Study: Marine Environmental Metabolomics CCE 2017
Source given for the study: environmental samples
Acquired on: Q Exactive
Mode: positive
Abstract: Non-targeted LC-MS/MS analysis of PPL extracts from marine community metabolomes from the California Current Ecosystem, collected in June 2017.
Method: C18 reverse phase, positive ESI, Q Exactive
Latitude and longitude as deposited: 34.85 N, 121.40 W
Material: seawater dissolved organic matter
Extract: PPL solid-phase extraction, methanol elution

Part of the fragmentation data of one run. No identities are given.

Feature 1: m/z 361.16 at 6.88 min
**tall [> 40 %]** 361.1646
**medium [10–40 %]** 145.1012, 157.1011, 171.1169, 195.1172, 199.1118, 209.1331, 213.1278, 215.1076, 223.1124, 223.1481, 227.1062, 227.1430, 237.1289, 241.1232, 255.1378, 269.1533, 283.1321, 297.1473, 301.1435, 315.1585, 325.1432, 329.1397, 343.1543, 343.1913
**short [≤ 10 %]** 107.0856, 119.0855, 173.0964, 183.1169, 185.0959, 241.0860, 255.1019, 269.1185, 273.1481, 297.1842, 301.1078

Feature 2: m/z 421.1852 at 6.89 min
**tall [> 40 %]** 421.1887
**medium [10–40 %]** 107.0857, 119.0855, 145.1010, 157.1013, 171.1166, 173.0965, 183.1169, 195.1171, 209.1323, 225.1276, 227.1071, 241.0872, 241.1222, 255.1019, 255.1384, 265.1243, 269.1176, 269.1532, 283.1329, 287.1276, 297.1484, 301.1424, 311.1266, 311.1637, 315.1585, 325.1439, 329.1390, 343.1546, 357.1697, 361.1658, 371.1508, 375.1807, 385.1602, 389.1629, 403.1747

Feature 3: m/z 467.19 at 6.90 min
**tall [> 40 %]** 467.1909
**medium [10–40 %]** 105.0700, 107.0857, 109.0646, 119.0858, 121.0650, 123.0805, 147.0808, 151.0755, 187.1114, 189.0913, 203.1074, 211.1122, 215.1075, 225.1280, 241.1227, 255.1013, 269.1168, 283.1328, 297.1143, 297.1476, 301.1443, 311.1273, 315.1217, 329.1381, 339.1227, 357.1320, 357.1716, 361.1646, 371.1485, 375.1437, 389.1572, 417.1550, 435.1694, 447.3468, 449.1782

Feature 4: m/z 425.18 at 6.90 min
**tall [> 40 %]** 159.0807, 171.1177, 173.0959, 175.0756, 185.0966, 187.1107, 189.0910, 199.1113, 201.0910, 215.1074, 227.1080, 229.1225, 231.1019, 241.1222, 243.1388, 245.1172, 255.1026, 255.1371, 259.1337, 269.1173, 271.1322, 273.1121, 283.1325, 287.1275, 297.1118, 301.1431, 311.1270, 315.1222, 315.1581, 329.1382, 333.1338, 347.1502, 365.1603, 375.1420, 393.1547, 407.1685

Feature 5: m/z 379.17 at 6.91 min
**tall [> 40 %]** 241.1225, 255.1383, 301.1426, 319.1542, 361.1649, 379.1751
**medium [10–40 %]** 143.0856, 157.1013, 169.1008, 171.1167, 173.0969, 185.1326, 189.0915, 199.1118, 213.0914, 213.1265, 217.1219, 227.1073, 227.1438, 231.1374, 245.1169, 259.1320, 269.1168, 273.1482, 283.1328, 287.1270, 287.1634, 297.1483, 301.1065, 315.1584, 319.1176, 329.1384, 333.1696, 343.1538, 347.1107, 347.1503

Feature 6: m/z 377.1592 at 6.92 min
**tall [> 40 %]** 377.1586
**medium [10–40 %]** 157.1013, 169.1007, 171.1169, 183.1167, 197.0968, 211.1125, 215.1073, 225.1273, 229.1224, 239.1069, 243.1386, 253.1222, 257.1178, 267.1378, 271.1328, 271.1664, 281.1167, 281.1532, 285.1124, 285.1485, 299.1273, 299.1642, 313.1428, 313.1792, 317.1383, 327.1227, 331.1540, 331.1907, 341.1762, 345.1336, 359.1490, 359.1870
**short [≤ 10 %]** 199.1118, 253.1590, 289.1432

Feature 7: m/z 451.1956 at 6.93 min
**tall [> 40 %]** 107.0857, 109.0648, 121.1012, 133.1012, 145.1012, 157.1009, 189.0910, 197.0965, 211.1114, 225.1278, 227.1059, 229.1219, 241.1222, 243.1019, 253.1221, 267.1014, 267.1382, 271.1320, 281.1531, 285.1480, 295.1323, 299.1279, 309.1482, 313.1432, 327.1219, 327.1591, 341.1383, 345.1706, 355.1542, 359.1505, 373.1657, 391.1805, 401.1620, 419.1783, 433.1886, 447.3453

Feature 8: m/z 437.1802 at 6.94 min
**tall [> 40 %]** 107.0858, 157.1013, 159.0811, 183.1171, 187.1118, 189.0906, 199.1125, 203.1064, 215.1068, 225.1278, 227.1069, 231.1007, 241.0868, 241.1231, 243.1005, 243.1380, 245.1169, 255.1390, 269.1169, 283.0962, 283.1320, 287.1276, 297.1482, 301.1066, 301.1430, 311.1267, 315.1227, 315.1585, 329.1385, 343.1545, 347.1499, 361.1649, 389.1586, 403.1760, 407.1241, 421.1901

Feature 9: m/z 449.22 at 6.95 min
**tall [> 40 %]** 107.0856, 109.0649, 161.0965, 173.0963, 183.1165, 185.0965, 187.1118, 195.1169, 201.0907, 211.1119, 229.1229, 241.1221, 253.1225, 265.1213, 269.1175, 283.1329, 297.1481, 311.1266, 311.1627, 321.1475, 325.1425, 325.1800, 329.1385, 339.1235, 339.1595, 353.1371, 353.1754, 371.1444, 371.1862, 385.2056, 389.1599, 403.1752, 417.1527, 431.1606, 431.2116, 447.3468

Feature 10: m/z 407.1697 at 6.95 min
**tall [> 40 %]** 407.1685
**medium [10–40 %]** 109.0647, 157.1015, 171.1170, 173.0962, 213.1274, 225.1278, 227.1064, 241.1228, 255.1010, 255.1385, 269.1170, 269.1491, 283.1326, 287.1276, 297.1121, 297.1484, 301.1429, 311.1266, 311.1637, 315.1224, 329.1381, 347.1496, 361.1646, 375.1432, 389.1535, 389.1971
**short [≤ 10 %]** 107.0855, 119.0854, 169.1011, 199.1115, 211.1131, 223.1127, 251.1083, 329.1753, 343.1538

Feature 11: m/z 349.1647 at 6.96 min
**tall [> 40 %]** 243.1377, 271.1323, 285.1486, 303.1585, 331.1536, 349.1645
**medium [10–40 %]** 119.0857, 143.0854, 157.1013, 159.0806, 159.1172, 161.0960, 169.1015, 171.1169, 173.0962, 183.1168, 185.1329, 187.1120, 197.1329, 201.1275, 211.1116, 215.1067, 225.1275, 229.0869, 229.1215, 253.1221, 257.1201, 257.1526, 271.1692, 285.1846, 289.1440, 303.1948, 313.1426, 313.1799, 317.1413, 331.1905

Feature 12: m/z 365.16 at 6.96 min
**tall [> 40 %]** 287.1275, 365.1586
**medium [10–40 %]** 107.0855, 119.0855, 145.1013, 157.1016, 171.1169, 173.0958, 185.0960, 187.1116, 199.1116, 203.1061, 213.1274, 217.1225, 227.1071, 229.1225, 231.1015, 231.1376, 241.1221, 245.1164, 255.1381, 259.1327, 269.1189, 269.1520, 273.1147, 273.1480, 287.1637, 301.1428, 301.1791, 305.1385, 315.1229, 319.1537, 329.1747, 333.1333, 347.1484, 347.1861

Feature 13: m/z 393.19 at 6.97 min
**tall [> 40 %]** 157.1013, 171.1166, 199.1116, 227.1074, 241.1224, 255.1377, 269.1195, 269.1504, 273.1110, 283.1330, 287.1274, 297.1478, 301.1426, 315.1222, 315.1584, 329.1747, 333.1337, 357.1698, 361.1239, 361.1684, 375.1388, 375.1828, 393.1915
**medium [10–40 %]** 203.1066, 211.1128, 213.0918, 213.1271, 229.1225, 245.1166, 273.1477, 297.1117, 329.1382, 333.1644, 343.1538, 347.1507, 347.1813

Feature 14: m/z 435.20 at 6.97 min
**tall [> 40 %]** 107.0851, 157.1011, 171.1161, 173.0957, 185.0950, 187.1109, 195.1163, 201.0904, 211.1120, 223.1114, 227.1076, 237.1265, 241.1235, 251.1072, 255.1373, 269.1206, 269.1504, 279.1361, 283.1315, 283.1681, 297.1473, 311.1253, 311.1620, 325.1788, 329.1367, 339.1579, 343.1536, 357.1320, 357.1722, 371.1893, 375.1408, 385.1678, 399.1812, 403.1299, 417.1490, 417.1974

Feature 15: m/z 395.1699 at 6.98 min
**tall [> 40 %]** 317.1381, 395.1685
**medium [10–40 %]** 157.1010, 171.1169, 173.0958, 183.1166, 187.1112, 197.0968, 201.0907, 211.1120, 213.1277, 215.1073, 229.0871, 229.1225, 239.1074, 243.1018, 243.1381, 253.1230, 257.1172, 271.0965, 271.1325, 275.1276, 285.1146, 285.1479, 289.1431, 299.1274, 303.1222, 303.1584, 317.1747, 331.1538, 335.1503, 345.1328, 349.1647, 359.1476, 363.1438, 377.1577

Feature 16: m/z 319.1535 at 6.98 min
**tall [> 40 %]** 241.1224, 255.1377, 259.1332, 301.1430, 319.1538
**medium [10–40 %]** 135.0806, 147.0800, 157.1013, 159.1169, 171.1168, 173.0964, 185.0964, 185.1320, 195.1167, 199.1117, 203.1065, 213.1276, 223.1128, 227.1427, 231.1376, 237.1286, 259.0969, 273.1486, 283.1328, 301.1787
**short [≤ 10 %]** 109.0648, 121.0650, 121.1013, 181.1015, 197.0955, 211.1122, 239.1436, 245.1519, 257.1531, 287.1280, 301.1082

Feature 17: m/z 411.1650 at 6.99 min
**tall [> 40 %]** 411.1627
**medium [10–40 %]** 109.0647, 171.1166, 173.0961, 185.0961, 187.1115, 199.1115, 203.1067, 213.0919, 215.1076, 217.1217, 227.1075, 229.1228, 231.1019, 241.1223, 245.1170, 255.1018, 255.1389, 259.0972, 259.1312, 273.1124, 273.1436, 283.1327, 287.1277, 291.1223, 301.1068, 301.1426, 305.1389, 315.1221, 315.1588, 333.1326, 333.1698, 343.1550, 361.1281, 379.1349, 393.1490

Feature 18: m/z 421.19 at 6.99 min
**tall [> 40 %]** 421.1879
**medium [10–40 %]** 107.0855, 109.0652, 159.0808, 159.1167, 173.0961, 187.1118, 195.1176, 199.1118, 223.1129, 227.1067, 241.1229, 251.1444, 255.1009, 255.1393, 265.1219, 269.1172, 269.1507, 279.1374, 283.1324, 297.1482, 301.1428, 311.1634, 315.1592, 325.1428, 329.1381, 339.1589, 343.1550, 357.1703, 361.1665, 371.1486, 375.1816, 385.1622, 389.1221, 389.1673, 403.1749

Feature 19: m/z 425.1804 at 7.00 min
**tall [> 40 %]** 107.0853, 109.0649, 123.0803, 145.1007, 157.1016, 171.1171, 185.0963, 189.0907, 199.1122, 201.0919, 203.1061, 213.0926, 213.1277, 215.1073, 227.1077, 229.1231, 241.1232, 245.1167, 255.1022, 259.1329, 269.1169, 273.1121, 283.1321, 287.1274, 297.1117, 301.1429, 315.1221, 329.1383, 329.1742, 333.1331, 347.1493, 361.1658, 365.1597, 375.1438, 393.1541, 407.1709

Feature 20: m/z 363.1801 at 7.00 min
**tall [> 40 %]** 239.1431, 243.1378, 285.1483, 299.1633, 317.1745, 327.1593, 345.1702, 363.1806
**medium [10–40 %]** 157.1012, 159.0809, 159.1167, 171.1165, 173.0964, 183.1167, 197.0966, 197.1325, 199.1118, 201.0916, 201.1273, 211.1115, 215.1072, 225.1280, 229.1221, 243.1017, 257.1173, 257.1532, 267.1380, 271.1327, 271.1670, 285.1123, 303.1225, 303.1581, 313.1430, 317.1383, 331.1546, 345.1327

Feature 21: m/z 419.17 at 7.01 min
**tall [> 40 %]** 419.1692
**medium [10–40 %]** 341.1386, 401.2025
**short [≤ 10 %]** 109.0649, 119.0857, 147.0807, 157.1010, 185.0962, 187.1118, 195.1169, 197.1328, 199.1117, 211.1119, 213.1278, 225.1273, 239.1071, 253.1224, 267.1376, 281.1175, 281.1526, 295.1330, 295.1686, 299.1273, 313.1431, 313.1811, 327.1232, 327.1606, 341.1758, 355.1548, 355.1920, 359.1487, 369.1339, 373.1628, 383.1870, 387.1401, 401.1497

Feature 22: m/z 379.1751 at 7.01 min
**tall [> 40 %]** 241.1223, 301.1430, 315.1582, 361.1646, 379.1752
**medium [10–40 %]** 145.1013, 157.1014, 171.1171, 173.0962, 185.0960, 185.1324, 195.1170, 199.1118, 213.0917, 213.1276, 215.1070, 223.1127, 227.1068, 227.1426, 229.1220, 255.1375, 259.1329, 269.1171, 269.1505, 273.1119, 273.1483, 283.1323, 287.1277, 287.1632, 301.1071, 319.1544, 329.1382, 333.1696, 343.1539, 347.1108, 347.1495

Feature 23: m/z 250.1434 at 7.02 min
**tall [> 40 %]** 250.1438
**medium [10–40 %]** 97.0649, 190.1226
**short [≤ 10 %]** 94.0650, 105.0701, 134.0965, 148.1123, 154.0863, 162.0913, 162.1276, 172.1118, 176.1071, 191.1304, 218.0829, 218.1181, 222.0922, 232.1344

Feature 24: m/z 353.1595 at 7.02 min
**tall [> 40 %]** 133.1012, 159.1169, 173.0963, 187.1116, 201.0909, 215.1071, 229.1225, 233.1172, 243.1013, 247.1331, 257.1174, 261.1118, 275.1279, 293.1375, 303.1223, 321.1332, 335.1483, 353.1583
**medium [10–40 %]** 135.0805, 145.1011, 159.0809, 171.1166, 175.1117, 177.0908, 189.0911, 191.1064, 201.1274, 205.1227, 219.1017, 247.0952, 289.1433, 289.1791, 307.1538, 317.1386, 317.1745, 335.1851

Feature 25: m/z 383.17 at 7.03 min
**tall [> 40 %]** 119.0854, 157.1008, 173.0959, 187.1117, 199.1114, 203.1071, 213.0917, 217.0864, 217.1223, 227.1071, 231.1022, 245.1168, 259.1328, 273.1121, 277.1430, 287.1273, 291.1222, 305.1378, 319.1539, 333.1335, 351.1442, 365.1590
**medium [10–40 %]** 147.0802, 159.1171, 161.0961, 171.1169, 175.1116, 185.0960, 189.0914, 231.1380, 255.1011, 263.1271, 273.1487, 287.1634, 323.1499, 337.1643

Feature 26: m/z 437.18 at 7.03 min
**tall [> 40 %]** 437.1845
**medium [10–40 %]** 109.0646, 119.0857, 187.1117, 211.1118, 227.1076, 229.1222, 243.1385, 253.1230, 257.1167, 271.1323, 285.1121, 295.1330, 299.1274, 313.1426, 317.1394, 327.1219, 327.1588, 341.1382, 341.1759, 345.1331, 359.1490, 373.1643, 377.1609, 387.1410, 405.1540, 419.1634
**short [≤ 10 %]** 135.0804, 145.1010, 173.0959, 183.1165, 189.0910, 239.1067, 241.1227, 281.1168, 285.1482

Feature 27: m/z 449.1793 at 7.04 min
**tall [> 40 %]** 449.1830
**medium [10–40 %]** 417.1532, 431.1613
**short [≤ 10 %]** 95.0856, 107.0856, 109.0647, 133.1012, 159.1170, 161.0960, 171.1167, 173.0963, 196.0602, 199.1117, 211.1125, 213.1273, 225.1276, 227.1059, 237.1269, 253.1224, 265.1222, 265.1581, 279.1367, 283.1322, 293.1526, 297.1125, 297.1476, 311.1270, 311.1637, 325.1431, 339.1589, 353.1376, 371.1475, 371.1868, 385.1633, 413.1970, 447.3441

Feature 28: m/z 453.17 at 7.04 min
**tall [> 40 %]** 453.1739
**medium [10–40 %]** 119.0853, 123.0805, 133.1014, 135.0805, 167.0707, 173.0964, 175.0756, 189.0910, 199.1119, 201.0909, 207.1017, 211.1115, 213.1277, 227.1069, 229.1229, 241.1228, 255.1378, 269.1186, 269.1524, 273.1122, 283.1323, 297.1118, 297.1479, 311.1276, 311.1639, 315.1224, 325.1432, 329.1381, 329.1741, 343.1541, 357.1702, 375.1408, 421.1487, 435.1613, 447.3468

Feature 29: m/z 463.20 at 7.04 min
**tall [> 40 %]** 463.2002
**medium [10–40 %]** 107.0856, 119.0857, 135.0807, 211.1119, 237.1274, 241.1218, 267.1378, 279.1375, 297.1475, 325.1440, 339.1596, 353.1382, 367.1543, 385.1642, 413.1621, 431.1769, 445.1814, 447.3475
**short [≤ 10 %]** 93.0698, 95.0491, 109.0648, 121.1012, 123.0804, 145.1010, 147.0805, 215.1066, 227.1067, 255.1377, 257.1177, 269.1539, 283.1328, 311.1270, 311.1645, 417.1894, 431.1272

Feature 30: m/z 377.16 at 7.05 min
**tall [> 40 %]** 377.1581
**medium [10–40 %]** 145.1014, 157.1012, 171.1167, 183.1175, 185.1326, 187.1116, 197.0959, 197.1322, 211.1121, 225.1284, 229.1225, 239.1068, 243.1380, 253.1220, 257.1159, 271.1328, 281.1535, 285.1124, 285.1481, 299.1275, 299.1637, 313.1429, 313.1796, 317.1387, 331.1537, 331.1918, 345.1336, 345.1716, 359.1459, 359.1870
**short [≤ 10 %]** 215.1075, 239.1427, 243.1012, 257.1560, 341.1751

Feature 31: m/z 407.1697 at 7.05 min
**tall [> 40 %]** 407.1684
**medium [10–40 %]** 171.1173, 227.1073, 241.1225, 255.1383, 269.1171, 283.1323, 283.1686, 297.1119, 301.1436, 311.1634, 329.1375, 329.1746, 347.1487, 347.1858, 357.1320, 361.1651, 375.1434, 389.1540, 389.2049
**short [≤ 10 %]** 119.0856, 197.1326, 199.1116, 213.1276, 215.1074, 225.1278, 227.1429, 255.1011, 273.1133, 287.1278, 297.1480, 311.1268, 315.1212, 315.1588, 343.1537, 371.1859

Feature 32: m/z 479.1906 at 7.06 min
**tall [> 40 %]** 479.1883
**medium [10–40 %]** 401.1557, 447.1684, 447.3479
**short [≤ 10 %]** 95.0493, 95.0856, 105.0697, 107.0855, 109.0648, 119.0855, 123.0803, 133.1008, 151.0754, 173.0961, 177.0909, 199.1121, 213.1277, 229.1232, 267.1375, 281.1167, 281.1529, 283.1322, 295.1325, 309.1474, 313.1432, 323.1272, 327.1587, 337.1422, 341.1382, 355.1541, 373.1651, 383.1482, 387.1441, 429.1555, 443.2077, 461.1775

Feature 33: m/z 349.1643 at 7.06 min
**tall [> 40 %]** 303.1583, 331.1535, 349.1646
**medium [10–40 %]** 105.0699, 133.1014, 143.0859, 145.1015, 157.1012, 159.1173, 171.1167, 173.0960, 183.1166, 185.1327, 187.1115, 197.1327, 201.0915, 201.1273, 211.1117, 215.1076, 225.1281, 229.1222, 243.1025, 243.1380, 253.1217, 257.1177, 257.1528, 267.1376, 271.1323, 285.1480, 285.1842, 289.1070, 289.1432, 299.1273, 313.1425, 317.1394, 331.1905

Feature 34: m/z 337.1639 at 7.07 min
**tall [> 40 %]** 157.1012, 171.1168, 173.0961, 189.0908, 199.1118, 203.1069, 213.1275, 217.1225, 231.1015, 231.1376, 235.1327, 241.1221, 245.1539, 259.1328, 273.1484, 277.1433, 287.1275, 291.1587, 319.1542, 337.1639
**medium [10–40 %]** 133.1013, 143.0858, 145.1010, 159.1176, 161.0960, 173.1331, 175.1114, 185.0965, 185.1325, 187.1120, 189.1274, 213.0913, 217.0863, 245.1166, 301.1429, 305.1371

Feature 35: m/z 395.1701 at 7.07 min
**tall [> 40 %]** 395.1689
**medium [10–40 %]** 145.1013, 157.1015, 171.1170, 173.0965, 183.1166, 187.1119, 197.0961, 201.0910, 211.1118, 215.1071, 229.1222, 239.1075, 243.1014, 243.1380, 253.1231, 257.1172, 257.1536, 271.1327, 275.1277, 285.1119, 285.1480, 289.1429, 299.1273, 299.1638, 303.1221, 317.1381, 317.1745, 331.1536, 335.1489, 345.1342, 349.1641, 359.1872, 363.1436, 377.1561, 377.2037

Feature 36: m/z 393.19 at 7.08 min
**tall [> 40 %]** 213.0914, 227.1070, 241.1225, 255.1007, 255.1381, 269.1529, 283.1328, 287.1274, 297.1482, 301.1432, 315.1227, 315.1587, 329.1748, 333.1330, 333.1702, 343.1540, 347.1859, 361.1277, 375.1825, 393.1918
**medium [10–40 %]** 157.1012, 171.1169, 183.1167, 185.0966, 199.1115, 211.1131, 213.1275, 215.1068, 245.1163, 259.1327, 269.1185, 273.1137, 287.1637, 357.1703, 361.1660, 375.1369

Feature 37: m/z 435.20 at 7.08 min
**tall [> 40 %]** 109.0648, 135.0805, 157.1011, 159.0805, 173.0958, 175.0751, 183.1173, 185.0961, 199.1116, 211.1122, 213.0911, 215.1072, 227.1076, 237.1276, 241.1227, 255.1386, 269.1189, 279.1382, 283.1330, 297.1106, 297.1478, 311.1261, 311.1635, 325.1432, 339.1598, 343.1548, 357.1327, 357.1712, 371.1473, 371.1866, 375.1432, 385.1657, 403.1317, 403.1778, 417.1503, 417.1967

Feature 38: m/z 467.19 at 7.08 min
**tall [> 40 %]** 467.1963
**medium [10–40 %]** 283.1323, 329.1392, 357.1327, 371.1477, 389.1560, 417.1497
**short [≤ 10 %]** 107.0855, 109.0649, 119.0856, 135.0808, 147.0806, 149.0596, 177.0912, 183.1173, 199.1120, 201.0911, 227.1068, 229.1225, 239.1068, 241.1239, 251.1063, 255.1022, 257.1175, 269.1167, 283.0968, 287.1284, 297.1479, 301.1431, 311.1274, 325.1437, 343.1547, 375.1440, 399.1445, 435.1657, 447.3473

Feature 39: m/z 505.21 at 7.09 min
**tall [> 40 %]** 505.2064
**medium [10–40 %]** 95.0855, 109.0650, 123.0805, 145.1011, 211.1123, 321.1479, 447.3477, 487.1927
**short [≤ 10 %]** 83.0492, 93.0699, 95.0492, 107.0855, 109.1009, 133.1010, 143.0860, 149.0960, 151.0746, 159.0810, 159.1167, 161.0962, 163.0752, 171.1166, 173.0960, 175.0751, 185.0964, 189.0899, 205.0859, 213.0910, 253.1220, 265.1214, 271.1337, 311.1267, 367.1547, 395.1888, 427.1737

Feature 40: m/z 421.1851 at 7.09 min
**tall [> 40 %]** 421.1873
**medium [10–40 %]** 107.0852, 109.0649, 119.0853, 157.1015, 173.0961, 183.1165, 185.0968, 199.1118, 211.1132, 213.1260, 215.1073, 227.1076, 237.1278, 241.1224, 251.1441, 255.1377, 269.1182, 269.1554, 283.1324, 297.1483, 301.1439, 311.1282, 311.1643, 315.1589, 325.1435, 329.1379, 329.1755, 343.1548, 357.1705, 361.1664, 371.1486, 375.1814, 385.1604, 389.1620, 403.1746
